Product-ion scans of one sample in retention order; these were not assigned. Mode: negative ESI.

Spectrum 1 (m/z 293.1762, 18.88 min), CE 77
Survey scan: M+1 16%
| M/Z | Intensity |
| ----- | ----- |
| 71.0140 | 6 |
| 96.9605 | 6 |
| 106.0414 | 10 |
| 123.9021 | 5 |
| 192.1156 | 8 |
| 194.9746 | 9 |
| 220.1471 | 46 |
| 221.1548 | 100 |
| 236.1056 | 55 |
| 274.8822 | 5 |

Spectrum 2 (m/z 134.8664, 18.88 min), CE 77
| M/Z | Intensity |
| ----- | ----- |
| 62.0242 | 1 |
| 65.0145 | 1 |
| 97.0053 | 1 |
| 99.9259 | 3 |
| 134.8656 | 100 |

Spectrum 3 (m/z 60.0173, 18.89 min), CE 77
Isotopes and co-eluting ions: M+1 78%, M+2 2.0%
| M/Z | Intensity |
| ----- | ----- |
| 59.9854 | 4 |
| 60.0173 | 100 |

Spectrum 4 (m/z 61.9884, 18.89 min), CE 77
| M/Z | Intensity |
| ----- | ----- |
| 45.9935 | 8 |
| 61.9885 | 100 |

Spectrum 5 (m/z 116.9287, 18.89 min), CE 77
| M/Z | Intensity |
| ----- | ----- |
| 90.0096 | 4 |
| 99.9259 | 31 |
| 116.9283 | 100 |

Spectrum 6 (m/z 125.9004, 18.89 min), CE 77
| M/Z | Intensity |
| ----- | ----- |
| 61.9733 | 2 |
| 83.8905 | 2 |
| 109.8515 | 2 |
| 125.9000 | 100 |

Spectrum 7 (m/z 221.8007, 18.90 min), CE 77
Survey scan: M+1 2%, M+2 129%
| M/Z | Intensity |
| ----- | ----- |
| 55.9947 | 1 |
| 61.9884 | 13 |
| 73.0315 | 1 |
| 76.8783 | 1 |
| 92.0804 | 1 |
| 119.0896 | 1 |
| 123.9023 | 100 |
| 132.8672 | 1 |
| 159.8871 | 11 |
| 221.8006 | 15 |

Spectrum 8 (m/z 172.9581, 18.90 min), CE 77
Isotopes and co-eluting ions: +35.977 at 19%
| M/Z | Intensity |
| ----- | ----- |
| 76.9702 | 32 |
| 132.0579 | 5 |
| 154.9477 | 100 |
| 172.9586 | 4 |

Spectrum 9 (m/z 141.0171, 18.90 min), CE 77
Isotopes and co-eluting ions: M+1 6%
| M/Z | Intensity |
| ----- | ----- |
| 44.7829 | 4 |
| 59.0139 | 100 |
| 66.3889 | 4 |
| 113.0718 | 4 |
| 119.0538 | 5 |
| 131.4197 | 3 |

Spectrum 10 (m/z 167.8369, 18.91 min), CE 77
| M/Z | Intensity |
| ----- | ----- |
| 132.8681 | 100 |
| 167.8369 | 15 |

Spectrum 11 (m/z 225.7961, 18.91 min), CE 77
| M/Z | Intensity |
| ----- | ----- |
| 61.9886 | 3 |
| 123.9023 | 22 |
| 125.8999 | 100 |
| 127.8975 | 22 |
| 163.8828 | 4 |
| 225.7966 | 25 |

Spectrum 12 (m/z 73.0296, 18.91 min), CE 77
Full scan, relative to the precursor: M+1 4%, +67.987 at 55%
| M/Z | Intensity |
| ----- | ----- |
| 52.9275 | 4 |
| 73.0296 | 100 |

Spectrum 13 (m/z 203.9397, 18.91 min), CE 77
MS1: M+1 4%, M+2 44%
| M/Z | Intensity |
| ----- | ----- |
| 50.9851 | 6 |
| 83.0451 | 7 |
| 106.0413 | 100 |
| 114.9364 | 85 |
| 203.9393 | 9 |

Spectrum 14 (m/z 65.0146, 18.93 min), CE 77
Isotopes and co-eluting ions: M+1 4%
| M/Z | Intensity |
| ----- | ----- |
| 64.0068 | 4 |
| 65.0146 | 100 |

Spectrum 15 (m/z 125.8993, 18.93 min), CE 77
| M/Z | Intensity |
| ----- | ----- |
| 40.5733 | 1 |
| 43.1397 | 2 |
| 43.1515 | 1 |
| 83.5349 | 2 |
| 125.9001 | 100 |

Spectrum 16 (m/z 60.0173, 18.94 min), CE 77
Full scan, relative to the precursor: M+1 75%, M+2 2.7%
| M/Z | Intensity |
| ----- | ----- |
| 59.9854 | 3 |
| 60.0173 | 100 |

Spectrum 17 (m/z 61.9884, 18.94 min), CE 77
| M/Z | Intensity |
| ----- | ----- |
| 45.9935 | 9 |
| 61.9885 | 100 |

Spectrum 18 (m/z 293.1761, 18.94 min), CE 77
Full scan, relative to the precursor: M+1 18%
| M/Z | Intensity |
| ----- | ----- |
| 71.0139 | 5 |
| 96.9601 | 5 |
| 106.0416 | 10 |
| 192.1152 | 5 |
| 194.9741 | 9 |
| 220.1476 | 52 |
| 221.1549 | 100 |
| 236.1056 | 55 |
| 274.8781 | 4 |
| 293.1795 | 8 |

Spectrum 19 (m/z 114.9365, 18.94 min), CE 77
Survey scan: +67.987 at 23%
| M/Z | Intensity |
| ----- | ----- |
| 73.0409 | 9 |
| 97.9319 | 4 |
| 114.9364 | 100 |

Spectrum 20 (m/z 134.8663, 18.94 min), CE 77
| M/Z | Intensity |
| ----- | ----- |
| 65.9986 | 1 |
| 99.9260 | 2 |
| 134.8657 | 100 |

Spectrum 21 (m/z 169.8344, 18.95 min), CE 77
| M/Z | Intensity |
| ----- | ----- |
| 132.8681 | 32 |
| 134.8385 | 1 |
| 134.8656 | 100 |
| 169.8343 | 23 |

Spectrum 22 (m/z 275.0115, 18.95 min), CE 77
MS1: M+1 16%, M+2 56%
| M/Z | Intensity |
| ----- | ----- |
| 50.2903 | 5 |
| 51.1040 | 5 |
| 58.4714 | 4 |
| 71.5332 | 5 |
| 94.0182 | 4 |
| 106.0413 | 100 |

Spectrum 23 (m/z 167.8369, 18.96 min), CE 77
| M/Z | Intensity |
| ----- | ----- |
| 132.8681 | 100 |
| 167.8369 | 16 |

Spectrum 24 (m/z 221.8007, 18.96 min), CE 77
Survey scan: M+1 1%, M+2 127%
| M/Z | Intensity |
| ----- | ----- |
| 61.9885 | 13 |
| 123.9023 | 100 |
| 159.8877 | 12 |
| 179.1931 | 2 |
| 188.7856 | 1 |
| 195.0666 | 2 |
| 201.8733 | 2 |
| 221.8013 | 19 |

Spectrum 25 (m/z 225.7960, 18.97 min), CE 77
| M/Z | Intensity |
| ----- | ----- |
| 123.9021 | 25 |
| 125.9001 | 100 |
| 127.8978 | 24 |
| 225.7969 | 14 |

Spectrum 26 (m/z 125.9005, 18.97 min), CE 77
| M/Z | Intensity |
| ----- | ----- |
| 50.9797 | 2 |
| 59.9194 | 1 |
| 64.0755 | 2 |
| 125.9000 | 100 |

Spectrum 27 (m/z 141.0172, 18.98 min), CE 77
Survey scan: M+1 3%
| M/Z | Intensity |
| ----- | ----- |
| 57.1619 | 4 |
| 59.0140 | 100 |
| 82.7187 | 5 |
| 99.0382 | 4 |
| 117.5954 | 4 |

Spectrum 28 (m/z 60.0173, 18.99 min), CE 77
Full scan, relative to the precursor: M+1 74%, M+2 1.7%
| M/Z | Intensity |
| ----- | ----- |
| 59.9854 | 2 |
| 60.0173 | 100 |

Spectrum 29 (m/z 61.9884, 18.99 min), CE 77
| M/Z | Intensity |
| ----- | ----- |
| 45.9935 | 8 |
| 61.9885 | 100 |

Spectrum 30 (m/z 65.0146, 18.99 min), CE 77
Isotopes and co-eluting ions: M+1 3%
| M/Z | Intensity |
| ----- | ----- |
| 64.0069 | 3 |
| 65.0146 | 100 |

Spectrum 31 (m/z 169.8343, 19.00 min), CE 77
| M/Z | Intensity |
| ----- | ----- |
| 132.8681 | 32 |
| 134.8656 | 100 |
| 169.8344 | 18 |

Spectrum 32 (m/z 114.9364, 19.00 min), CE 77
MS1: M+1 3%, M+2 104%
| M/Z | Intensity |
| ----- | ----- |
| 41.9987 | 3 |
| 73.0410 | 5 |
| 97.9314 | 3 |
| 114.9365 | 100 |

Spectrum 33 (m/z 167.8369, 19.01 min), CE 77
| M/Z | Intensity |
| ----- | ----- |
| 132.8681 | 100 |
| 167.8370 | 17 |

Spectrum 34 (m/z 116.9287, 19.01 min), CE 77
| M/Z | Intensity |
| ----- | ----- |
| 90.0095 | 3 |
| 99.9259 | 38 |
| 116.9280 | 100 |

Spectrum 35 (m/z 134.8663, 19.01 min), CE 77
| M/Z | Intensity |
| ----- | ----- |
| 65.0143 | 1 |
| 99.9258 | 2 |
| 134.8656 | 100 |

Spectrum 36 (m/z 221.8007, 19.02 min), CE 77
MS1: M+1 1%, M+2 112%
| M/Z | Intensity |
| ----- | ----- |
| 54.9509 | 2 |
| 61.9885 | 14 |
| 123.9022 | 100 |
| 159.8867 | 11 |
| 213.7997 | 2 |
| 221.8008 | 13 |

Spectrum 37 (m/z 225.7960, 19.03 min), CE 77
| M/Z | Intensity |
| ----- | ----- |
| 61.9886 | 4 |
| 123.9023 | 23 |
| 125.9000 | 100 |
| 127.8974 | 23 |
| 225.7964 | 15 |

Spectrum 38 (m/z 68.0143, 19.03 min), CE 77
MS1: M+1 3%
| M/Z | Intensity |
| ----- | ----- |
| 50.0037 | 74 |
| 68.0143 | 100 |

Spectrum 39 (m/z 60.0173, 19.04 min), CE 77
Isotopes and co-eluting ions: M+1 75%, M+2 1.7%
| M/Z | Intensity |
| ----- | ----- |
| 59.9854 | 3 |
| 60.0173 | 100 |

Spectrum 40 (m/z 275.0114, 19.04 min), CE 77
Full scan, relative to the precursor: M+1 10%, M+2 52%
| M/Z | Intensity |
| ----- | ----- |
| 65.0147 | 6 |
| 78.9461 | 6 |
| 106.0412 | 100 |
| 275.0123 | 21 |

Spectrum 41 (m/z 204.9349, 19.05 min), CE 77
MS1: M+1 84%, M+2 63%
| M/Z | Intensity |
| ----- | ----- |
| 65.0147 | 16 |
| 107.0364 | 100 |
| 204.9355 | 10 |

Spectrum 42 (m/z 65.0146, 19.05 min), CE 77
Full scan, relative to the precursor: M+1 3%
| M/Z | Intensity |
| ----- | ----- |
| 64.0068 | 2 |
| 65.0147 | 100 |

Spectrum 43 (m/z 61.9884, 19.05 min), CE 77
| M/Z | Intensity |
| ----- | ----- |
| 45.9935 | 8 |
| 61.9885 | 100 |

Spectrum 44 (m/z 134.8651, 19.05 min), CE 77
| M/Z | Intensity |
| ----- | ----- |
| 65.0144 | 1 |
| 82.0415 | 1 |
| 93.0463 | 1 |
| 99.9261 | 2 |
| 134.8656 | 100 |

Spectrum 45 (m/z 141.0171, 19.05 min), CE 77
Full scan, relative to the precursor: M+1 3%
| M/Z | Intensity |
| ----- | ----- |
| 44.9034 | 4 |
| 57.2241 | 4 |
| 59.0140 | 100 |
| 128.5331 | 4 |

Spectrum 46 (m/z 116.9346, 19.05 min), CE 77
| M/Z | Intensity |
| ----- | ----- |
| 48.8907 | 3 |
| 68.4587 | 3 |
| 90.0098 | 6 |
| 99.9260 | 100 |

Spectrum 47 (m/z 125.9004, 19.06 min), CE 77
| M/Z | Intensity |
| ----- | ----- |
| 44.5599 | 2 |
| 66.3681 | 2 |
| 105.9829 | 2 |
| 125.9000 | 100 |

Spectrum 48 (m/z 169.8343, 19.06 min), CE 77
| M/Z | Intensity |
| ----- | ----- |
| 132.8681 | 33 |
| 134.8656 | 100 |
| 169.8344 | 23 |

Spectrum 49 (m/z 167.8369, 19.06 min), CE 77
| M/Z | Intensity |
| ----- | ----- |
| 132.8681 | 100 |
| 167.8371 | 8 |

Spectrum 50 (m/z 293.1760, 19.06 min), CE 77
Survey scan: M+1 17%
| M/Z | Intensity |
| ----- | ----- |
| 71.0141 | 7 |
| 106.0416 | 9 |
| 192.1160 | 8 |
| 193.1596 | 3 |
| 194.9737 | 7 |
| 220.1470 | 50 |
| 221.1549 | 100 |
| 236.1058 | 63 |
| 274.8817 | 7 |
| 293.1797 | 4 |

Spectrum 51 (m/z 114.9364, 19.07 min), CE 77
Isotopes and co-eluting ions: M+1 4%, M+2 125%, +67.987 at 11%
| M/Z | Intensity |
| ----- | ----- |
| 41.9986 | 3 |
| 73.0410 | 8 |
| 97.9315 | 3 |
| 114.9364 | 100 |

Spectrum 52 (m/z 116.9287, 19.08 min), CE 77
| M/Z | Intensity |
| ----- | ----- |
| 90.0101 | 8 |
| 90.0170 | 2 |
| 92.9947 | 1 |
| 99.9260 | 41 |
| 116.9277 | 100 |

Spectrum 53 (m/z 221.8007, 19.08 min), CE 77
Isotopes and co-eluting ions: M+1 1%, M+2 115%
| M/Z | Intensity |
| ----- | ----- |
| 57.9050 | 2 |
| 61.9884 | 12 |
| 123.9023 | 100 |
| 157.9981 | 2 |
| 159.8873 | 10 |
| 221.8008 | 10 |

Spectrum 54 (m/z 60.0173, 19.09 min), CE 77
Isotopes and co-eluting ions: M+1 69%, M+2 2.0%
| M/Z | Intensity |
| ----- | ----- |
| 59.9854 | 5 |
| 60.0173 | 100 |

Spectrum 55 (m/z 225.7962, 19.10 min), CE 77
| M/Z | Intensity |
| ----- | ----- |
| 85.9744 | 2 |
| 93.0566 | 3 |
| 123.9023 | 25 |
| 125.9000 | 100 |
| 127.8974 | 26 |
| 163.8329 | 2 |
| 225.7962 | 22 |

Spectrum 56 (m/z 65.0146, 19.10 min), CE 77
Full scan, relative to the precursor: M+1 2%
| M/Z | Intensity |
| ----- | ----- |
| 64.0068 | 2 |
| 65.0147 | 100 |

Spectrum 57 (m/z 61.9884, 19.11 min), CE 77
| M/Z | Intensity |
| ----- | ----- |
| 45.9936 | 8 |
| 61.9885 | 100 |

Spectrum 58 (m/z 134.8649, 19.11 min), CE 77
| M/Z | Intensity |
| ----- | ----- |
| 65.0142 | 1 |
| 75.9515 | 1 |
| 82.0856 | 1 |
| 99.9259 | 2 |
| 134.8656 | 100 |

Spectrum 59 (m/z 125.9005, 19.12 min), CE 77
| M/Z | Intensity |
| ----- | ----- |
| 53.0986 | 2 |
| 125.9000 | 100 |

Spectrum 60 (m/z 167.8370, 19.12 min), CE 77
| M/Z | Intensity |
| ----- | ----- |
| 132.8681 | 100 |
| 167.8370 | 14 |

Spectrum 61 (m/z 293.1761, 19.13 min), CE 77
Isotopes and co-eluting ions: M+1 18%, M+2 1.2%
| M/Z | Intensity |
| ----- | ----- |
| 71.0139 | 5 |
| 106.0413 | 6 |
| 192.1158 | 7 |
| 194.9746 | 7 |
| 220.1470 | 55 |
| 221.1549 | 100 |
| 221.1822 | 5 |
| 236.1056 | 59 |
| 274.8814 | 5 |
| 293.1765 | 4 |

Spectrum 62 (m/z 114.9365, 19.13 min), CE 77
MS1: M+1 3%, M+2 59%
| M/Z | Intensity |
| ----- | ----- |
| 41.9985 | 3 |
| 73.0410 | 5 |
| 76.0463 | 1 |
| 97.9316 | 3 |
| 114.9364 | 100 |

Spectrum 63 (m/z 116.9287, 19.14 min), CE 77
| M/Z | Intensity |
| ----- | ----- |
| 50.0048 | 1 |
| 50.0084 | 1 |
| 90.0100 | 7 |
| 99.9259 | 36 |
| 116.9275 | 100 |

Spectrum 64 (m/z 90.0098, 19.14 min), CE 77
| M/Z | Intensity |
| ----- | ----- |
| 71.8692 | 3 |
| 87.6896 | 3 |
| 90.0098 | 100 |

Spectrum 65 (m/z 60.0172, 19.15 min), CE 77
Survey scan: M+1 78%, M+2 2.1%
| M/Z | Intensity |
| ----- | ----- |
| 59.9854 | 4 |
| 60.0173 | 100 |

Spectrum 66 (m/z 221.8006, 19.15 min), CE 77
| M/Z | Intensity |
| ----- | ----- |
| 61.9884 | 8 |
| 88.8622 | 2 |
| 123.9023 | 100 |
| 132.8682 | 2 |
| 159.8870 | 7 |
| 221.8007 | 11 |

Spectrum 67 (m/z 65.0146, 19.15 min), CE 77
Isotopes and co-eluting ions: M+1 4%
| M/Z | Intensity |
| ----- | ----- |
| 64.0070 | 3 |
| 65.0146 | 100 |

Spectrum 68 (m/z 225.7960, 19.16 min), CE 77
| M/Z | Intensity |
| ----- | ----- |
| 59.9610 | 3 |
| 66.0849 | 3 |
| 123.9024 | 19 |
| 125.9000 | 100 |
| 127.8976 | 27 |
| 163.8820 | 3 |
| 225.7964 | 23 |

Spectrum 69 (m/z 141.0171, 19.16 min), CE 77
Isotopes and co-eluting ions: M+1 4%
| M/Z | Intensity |
| ----- | ----- |
| 46.1007 | 5 |
| 46.5958 | 4 |
| 51.5490 | 5 |
| 59.0139 | 100 |
| 99.0567 | 5 |
| 99.7810 | 5 |
| 103.7169 | 4 |
| 136.1458 | 4 |

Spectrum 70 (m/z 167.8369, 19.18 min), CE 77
| M/Z | Intensity |
| ----- | ----- |
| 132.8681 | 100 |
| 167.8369 | 16 |

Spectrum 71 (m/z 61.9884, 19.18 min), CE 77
| M/Z | Intensity |
| ----- | ----- |
| 45.9935 | 7 |
| 61.9885 | 100 |

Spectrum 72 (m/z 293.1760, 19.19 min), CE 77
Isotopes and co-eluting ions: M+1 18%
| M/Z | Intensity |
| ----- | ----- |
| 71.0142 | 9 |
| 106.0410 | 14 |
| 192.1167 | 8 |
| 193.1608 | 6 |
| 194.9748 | 10 |
| 220.1470 | 55 |
| 221.1549 | 100 |
| 236.1055 | 60 |
| 274.8817 | 7 |
| 293.1781 | 6 |

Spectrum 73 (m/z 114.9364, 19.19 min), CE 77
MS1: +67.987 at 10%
| M/Z | Intensity |
| ----- | ----- |
| 46.9181 | 2 |
| 73.0410 | 5 |
| 114.9364 | 100 |

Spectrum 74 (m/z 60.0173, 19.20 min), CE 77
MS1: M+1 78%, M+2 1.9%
| M/Z | Intensity |
| ----- | ----- |
| 59.9854 | 5 |
| 60.0173 | 100 |

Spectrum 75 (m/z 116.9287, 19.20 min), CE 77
| M/Z | Intensity |
| ----- | ----- |
| 90.0099 | 8 |
| 90.0167 | 1 |
| 99.9260 | 51 |
| 116.9274 | 100 |

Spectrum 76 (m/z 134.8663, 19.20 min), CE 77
| M/Z | Intensity |
| ----- | ----- |
| 93.0459 | 1 |
| 99.9260 | 3 |
| 107.0504 | 1 |
| 108.8582 | 1 |
| 134.8656 | 100 |

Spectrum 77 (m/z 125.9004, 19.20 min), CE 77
| M/Z | Intensity |
| ----- | ----- |
| 41.8084 | 1 |
| 43.1031 | 2 |
| 48.4047 | 2 |
| 52.9595 | 1 |
| 78.8142 | 2 |
| 87.8119 | 2 |
| 125.9000 | 100 |

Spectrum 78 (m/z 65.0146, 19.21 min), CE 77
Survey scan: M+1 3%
| M/Z | Intensity |
| ----- | ----- |
| 64.0068 | 3 |
| 65.0146 | 100 |

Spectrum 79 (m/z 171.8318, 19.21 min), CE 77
| M/Z | Intensity |
| ----- | ----- |
| 65.0146 | 2 |
| 83.0251 | 8 |
| 103.9571 | 3 |
| 130.0412 | 2 |
| 134.8656 | 93 |
| 136.8630 | 100 |
| 171.8319 | 21 |

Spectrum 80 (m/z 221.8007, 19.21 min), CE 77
| M/Z | Intensity |
| ----- | ----- |
| 61.9883 | 8 |
| 122.0366 | 2 |
| 123.9023 | 100 |
| 159.8874 | 6 |
| 221.8013 | 15 |

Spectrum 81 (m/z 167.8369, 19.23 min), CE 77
| M/Z | Intensity |
| ----- | ----- |
| 132.8681 | 100 |
| 167.8369 | 16 |

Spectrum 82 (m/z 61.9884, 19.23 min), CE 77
| M/Z | Intensity |
| ----- | ----- |
| 45.9935 | 8 |
| 61.9885 | 100 |

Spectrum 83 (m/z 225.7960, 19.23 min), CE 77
| M/Z | Intensity |
| ----- | ----- |
| 54.9463 | 3 |
| 123.9021 | 26 |
| 125.9000 | 100 |
| 127.8975 | 24 |
| 225.7957 | 18 |

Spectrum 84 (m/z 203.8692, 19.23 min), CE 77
| M/Z | Intensity |
| ----- | ----- |
| 91.9802 | 6 |
| 106.0413 | 100 |
| 114.9364 | 84 |

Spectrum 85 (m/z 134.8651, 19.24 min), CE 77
| M/Z | Intensity |
| ----- | ----- |
| 99.9261 | 2 |
| 134.8656 | 100 |

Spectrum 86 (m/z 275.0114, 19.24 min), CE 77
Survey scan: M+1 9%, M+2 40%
| M/Z | Intensity |
| ----- | ----- |
| 106.0412 | 100 |
| 111.9456 | 3 |
| 223.8084 | 3 |
| 275.0130 | 11 |

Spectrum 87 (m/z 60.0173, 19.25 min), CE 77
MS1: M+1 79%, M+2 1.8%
| M/Z | Intensity |
| ----- | ----- |
| 59.9854 | 3 |
| 60.0173 | 100 |

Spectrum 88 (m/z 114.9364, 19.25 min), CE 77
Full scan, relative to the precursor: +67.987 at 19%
| M/Z | Intensity |
| ----- | ----- |
| 73.0408 | 7 |
| 90.9183 | 2 |
| 97.9312 | 3 |
| 109.0648 | 2 |
| 114.9364 | 100 |

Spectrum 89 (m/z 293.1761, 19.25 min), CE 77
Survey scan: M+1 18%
| M/Z | Intensity |
| ----- | ----- |
| 71.0142 | 6 |
| 106.0412 | 8 |
| 192.1155 | 8 |
| 193.1606 | 4 |
| 194.9740 | 9 |
| 220.1470 | 51 |
| 220.1718 | 5 |
| 221.1549 | 100 |
| 236.1056 | 57 |
| 274.8825 | 7 |

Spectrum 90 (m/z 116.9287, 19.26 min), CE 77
| M/Z | Intensity |
| ----- | ----- |
| 46.0075 | 1 |
| 90.0101 | 7 |
| 99.9261 | 37 |
| 116.9277 | 100 |

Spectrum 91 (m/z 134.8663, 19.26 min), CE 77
| M/Z | Intensity |
| ----- | ----- |
| 82.0415 | 1 |
| 99.9261 | 1 |
| 134.8656 | 100 |

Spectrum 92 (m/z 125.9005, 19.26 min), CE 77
| M/Z | Intensity |
| ----- | ----- |
| 54.5198 | 2 |
| 72.7133 | 2 |
| 113.2072 | 2 |
| 125.9001 | 100 |

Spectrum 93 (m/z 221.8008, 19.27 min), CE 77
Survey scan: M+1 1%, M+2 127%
| M/Z | Intensity |
| ----- | ----- |
| 52.9260 | 2 |
| 61.9886 | 6 |
| 122.0374 | 2 |
| 123.9024 | 100 |
| 152.8092 | 1 |
| 159.8874 | 6 |
| 179.9837 | 2 |
| 221.8008 | 13 |

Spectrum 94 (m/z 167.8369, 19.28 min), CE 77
| M/Z | Intensity |
| ----- | ----- |
| 132.8682 | 100 |
| 167.8372 | 13 |

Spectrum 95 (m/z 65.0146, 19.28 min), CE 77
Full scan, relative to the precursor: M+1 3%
| M/Z | Intensity |
| ----- | ----- |
| 64.0068 | 3 |
| 65.0147 | 100 |

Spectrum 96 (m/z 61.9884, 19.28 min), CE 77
| M/Z | Intensity |
| ----- | ----- |
| 45.9936 | 7 |
| 61.9885 | 100 |

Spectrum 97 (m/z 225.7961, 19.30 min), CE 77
| M/Z | Intensity |
| ----- | ----- |
| 52.9234 | 3 |
| 56.9819 | 3 |
| 61.9678 | 3 |
| 61.9883 | 5 |
| 70.0756 | 3 |
| 123.9023 | 28 |
| 125.8999 | 100 |
| 127.8972 | 24 |
| 173.0880 | 3 |
| 225.7961 | 17 |

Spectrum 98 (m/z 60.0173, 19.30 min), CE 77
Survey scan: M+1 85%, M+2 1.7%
| M/Z | Intensity |
| ----- | ----- |
| 59.9854 | 4 |
| 60.0173 | 100 |

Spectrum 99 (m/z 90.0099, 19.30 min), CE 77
| M/Z | Intensity |
| ----- | ----- |
| 53.5812 | 6 |
| 58.6982 | 7 |
| 70.4066 | 6 |
| 90.0099 | 100 |

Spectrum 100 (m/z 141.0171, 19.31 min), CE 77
| M/Z | Intensity |
| ----- | ----- |
| 59.0139 | 100 |
| 61.0914 | 4 |
| 67.0441 | 4 |
| 123.1368 | 4 |

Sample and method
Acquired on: Thermo Orbitrap Exploris 240
Sample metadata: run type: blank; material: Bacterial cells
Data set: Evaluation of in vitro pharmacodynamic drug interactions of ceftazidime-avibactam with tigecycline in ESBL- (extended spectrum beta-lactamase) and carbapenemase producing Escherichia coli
